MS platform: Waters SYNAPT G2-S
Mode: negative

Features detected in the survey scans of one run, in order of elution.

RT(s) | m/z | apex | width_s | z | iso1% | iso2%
375 | 401.183 | 5.8e3 | 4 | - | - | -
375 | 489.069 | 3.0e3 | 4 | - | - | -
375 | 193.035 | 1.8e3 | 5 | - | - | -
375 | 347.172 | 1.1e3 | 5 | - | - | -
375 | 233.094 | 7.3e2 | 6 | - | - | -
375 | 245.049 | 7.2e2 | 6 | - | - | -
376 | 255.161 | 3.6e3 | 5 | - | - | -
376 | 429.214 | 2.0e3 | 6 | 1 | 26 | -
376 | 239.166 | 1.2e3 | 9 | - | - | -
376 | 333.150 | 1.0e3 | 5 | - | - | -
376 | 319.049 | 6.9e2 | 10 | - | - | -
376 | 269.175 | 5.4e2 | 11 | - | - | -
376 | 461.241 | 4.6e2 | 8 | - | - | -
376 | 407.136 | 3.9e2 | 7 | - | - | -
376 | 453.178 | 3.5e2 | 14 | - | - | -
377 | 284.151 | 8.1e2 | 5 | - | - | -
377 | 334.170 | 8.0e2 | 5 | - | - | -
378 | 385.188 | 3.7e3 | 6 | 1 | 20 | -
378 | 371.133 | 2.3e3 | 4 | - | - | -
378 | 351.054 | 1.6e3 | 7 | 1 | 31 | -
378 | 411.167 | 1.5e3 | 6 | - | - | -
378 | 423.128 | 1.4e3 | 4 | - | - | -
378 | 149.060 | 1.2e3 | 11 | - | - | -
378 | 495.225 | 1.2e3 | 9 | 1 | 40 | -
378 | 427.162 | 1.1e3 | 3 | - | - | -
378 | 399.167 | 9.8e2 | 5 | - | - | -
378 | 332.154 | 9.4e2 | 4 | - | - | -
378 | 329.120 | 6.3e2 | 4 | - | - | -
378 | 241.070 | 6.0e2 | 4 | - | - | -
378 | 164.072 | 4.5e2 | 27 | - | - | -
378 | 217.018 | 4.1e2 | 8 | - | - | -
378 | 426.164 | 3.4e2 | 17 | - | - | -
379 | 525.236 | 4.8e3 | 4 | - | - | -
379 | 473.074 | 4.8e3 | 6 | 1 | 30 | -
379 | 371.208 | 3.2e3 | 3 | - | - | -
379 | 271.155 | 2.6e3 | 4 | - | - | -
379 | 375.203 | 1.9e3 | 3 | - | - | -
379 | 563.273 | 1.8e3 | 4 | - | - | -
379 | 292.123 | 1.0e3 | 5 | - | - | -
379 | 417.213 | 9.2e2 | 5 | - | - | -
